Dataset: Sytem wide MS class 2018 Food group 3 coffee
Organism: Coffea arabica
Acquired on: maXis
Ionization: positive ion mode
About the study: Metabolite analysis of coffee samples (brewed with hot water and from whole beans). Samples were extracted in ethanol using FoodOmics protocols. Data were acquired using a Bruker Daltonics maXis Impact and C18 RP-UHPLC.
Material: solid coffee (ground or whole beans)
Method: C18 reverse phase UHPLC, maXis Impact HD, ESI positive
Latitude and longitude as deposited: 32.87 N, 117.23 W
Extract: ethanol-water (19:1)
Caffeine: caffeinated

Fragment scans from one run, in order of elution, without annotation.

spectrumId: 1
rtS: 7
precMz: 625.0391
x: [622.0288,623.0313,540.0057,477.9891,558.0162,455.9877,393.9701,475.9927,413.9780,541.0071,415.9731,331.9536]
rel: [100,18,11,5,4,2,2,2,2,2,2,1]

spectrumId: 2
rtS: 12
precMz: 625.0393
x: [622.0292,623.0324,540.0064,477.9894,558.0169,475.9937,393.9711,455.9880,541.0099,415.9726,413.9774,331.9540,351.9607]
rel: [100,18,12,4,4,3,3,2,2,2,2,1,1]

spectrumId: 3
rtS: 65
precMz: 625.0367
x: [622.0292,623.0320,540.0063,477.9900,558.0179,475.9952,393.9716,455.9868,541.0073,413.9767,415.9734,331.9547,351.9622]
rel: [100,17,11,5,4,3,2,2,2,2,2,1,1]

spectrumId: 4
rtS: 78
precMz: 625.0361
x: [622.0289,623.0325,540.0062,477.9899,558.0164,475.9942,393.9716,455.9880,415.9711,413.9778,541.0083,331.9556]
rel: [100,17,11,4,4,3,2,2,2,2,1,1]

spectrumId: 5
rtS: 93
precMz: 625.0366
x: [622.0286,623.0316,540.0068,558.0164,477.9901,475.9929,393.9712,455.9894,415.9721,413.9773,541.0077,331.9539]
rel: [100,18,11,4,4,2,2,2,2,2,1,1]

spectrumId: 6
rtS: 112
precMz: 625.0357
x: [622.0290,623.0320,540.0063,477.9893,558.0162,475.9944,393.9713,455.9870,415.9736,541.0087,413.9762,331.9546]
rel: [100,17,12,5,4,3,2,2,2,2,2,1]

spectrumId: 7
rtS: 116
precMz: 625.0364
x: [622.0287,623.0318,540.0068,477.9896,558.0161,393.9707,475.9947,455.9883,415.9715,541.0089,413.9760,331.9545]
rel: [100,17,12,5,4,3,2,2,2,2,2,1]

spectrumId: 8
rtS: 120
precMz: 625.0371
x: [622.0289,623.0318,540.0059,477.9902,558.0157,475.9929,393.9717,455.9872,415.9722,413.9765,331.9547,541.0079]
rel: [100,19,11,4,4,3,3,2,2,1,1,1]

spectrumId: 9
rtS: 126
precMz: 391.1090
x: [195.0874,196.0901,163.0407,287.0673,138.0676,273.0270,145.0262]
rel: [100,16,12,9,8,5,5]

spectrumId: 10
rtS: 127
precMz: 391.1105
x: [195.0881,138.0669,163.0408,196.0921,117.0323,287.0648,273.0266,143.0034,249.0294]
rel: [100,15,13,10,7,6,6,6,5]

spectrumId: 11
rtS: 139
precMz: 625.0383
x: [622.0287,623.0317,540.0050,477.9881,558.0168,475.9947,393.9698,455.9868,413.9769,415.9727,541.0061,351.9614]
rel: [100,18,12,5,4,3,2,2,2,1,1,1]

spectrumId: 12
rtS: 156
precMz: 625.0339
x: [622.0292,623.0318,540.0059,558.0168,477.9888,475.9939,393.9723,455.9862,413.9771,541.0093,415.9728,331.9552,351.9601]
rel: [100,17,11,4,4,3,2,2,2,1,1,1,1]

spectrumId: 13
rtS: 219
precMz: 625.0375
x: [622.0289,623.0316,540.0070,477.9898,558.0179,393.9715,455.9864,475.9922,413.9777,415.9714,541.0093,331.9526]
rel: [100,18,11,4,4,2,2,2,2,1,1,1]

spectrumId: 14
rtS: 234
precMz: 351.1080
x: [177.0533,145.0273,117.0350,178.0587,146.0326,89.0374,149.0603]
rel: [100,55,15,6,5,5,4]

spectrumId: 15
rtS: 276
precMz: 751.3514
x: [751.3517,449.1526]
rel: [100,1]

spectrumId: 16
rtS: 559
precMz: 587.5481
x: [587.5497,293.1524,265.1596,311.1635,145.1017,294.1588,265.1210]
rel: [100,20,9,8,6,6,5]

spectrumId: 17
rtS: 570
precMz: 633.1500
x: [633.1509,329.2448]
rel: [100,3]

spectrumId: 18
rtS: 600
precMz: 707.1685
x: [707.1674,317.8844]
rel: [100,3]

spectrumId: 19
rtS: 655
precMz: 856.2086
x: [856.2039,216.9236]
rel: [100,7]

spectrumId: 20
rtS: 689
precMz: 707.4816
x: [639.4963,640.5010,317.8766,641.5104,461.9218,368.9522,325.2154,707.4842]
rel: [100,37,11,9,4,4,4,3]

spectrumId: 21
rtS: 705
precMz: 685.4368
x: [685.4366]
rel: [100]

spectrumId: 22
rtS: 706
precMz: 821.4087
x: [685.4356,686.4389,687.4471]
rel: [100,42,11]

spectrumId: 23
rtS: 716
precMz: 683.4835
x: [615.4971,616.5023,617.5039,615.5743,368.9560,195.9673,295.8931,90.9762]
rel: [100,35,7,4,4,3,3,2]

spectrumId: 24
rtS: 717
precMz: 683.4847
x: [615.4971,616.4995,617.5029,615.5789,90.9768,325.2108,295.8970,237.9809,436.9439,368.9500,559.5258]
rel: [100,37,9,4,3,2,2,2,2,2,2]

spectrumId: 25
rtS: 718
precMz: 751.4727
x: [615.4975,616.4998,559.5191,615.5799,368.9463,617.4984,560.5223,295.8965,158.9612,711.3810,617.5890]
rel: [100,38,12,12,8,8,6,6,5,5,4]

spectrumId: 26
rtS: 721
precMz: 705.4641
x: [705.4653,641.5112,317.8758,226.9532,295.8932,690.4779,393.9339,690.8047,368.9382,559.5292]
rel: [100,21,17,11,9,9,9,8,8,7]

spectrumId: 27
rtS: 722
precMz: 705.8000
x: [705.8000,317.8816,690.4723,226.9527,393.9364,690.7986,368.9503,559.5129,641.5165,295.8935,220.9529,436.9344]
rel: [100,15,11,11,11,10,7,7,7,6,5,5]

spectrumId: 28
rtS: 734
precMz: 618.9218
x: [540.0083,615.5815,616.5850,477.9875,475.9963,558.0170,455.9910,413.9833,368.9564,457.9829,415.9810,152.9650]
rel: [100,49,47,31,28,22,21,16,14,14,14,12]

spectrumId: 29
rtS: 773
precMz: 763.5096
x: [763.5125,226.9525,317.8748,761.5907,541.9364,748.4997,748.1537]
rel: [100,15,14,13,11,11,10]

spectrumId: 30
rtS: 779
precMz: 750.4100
x: [709.3818,710.3882,711.3793,712.3842,295.8955,436.9427,368.9550]
rel: [100,52,48,21,9,6,5]

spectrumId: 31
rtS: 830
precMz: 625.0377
x: [622.0288,623.0313,540.0052,477.9886,558.0177,475.9944,393.9718,455.9879,413.9765,415.9720,541.0066,331.9554]
rel: [100,18,12,4,3,2,2,2,2,1,1,1]

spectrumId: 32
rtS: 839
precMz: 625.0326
x: [622.0289,623.0317,540.0065,558.0177,477.9879,475.9940,393.9698,455.9870,415.9729,413.9784,541.0101,331.9533]
rel: [100,18,11,4,4,2,2,2,1,1,1,1]

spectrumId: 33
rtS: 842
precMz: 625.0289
x: [622.0222,623.0250,539.9996,477.9843,558.0100,475.9888,393.9663,455.9823,413.9722,415.9687,541.0011,331.9493]
rel: [100,17,11,4,4,3,2,2,2,2,1,1]
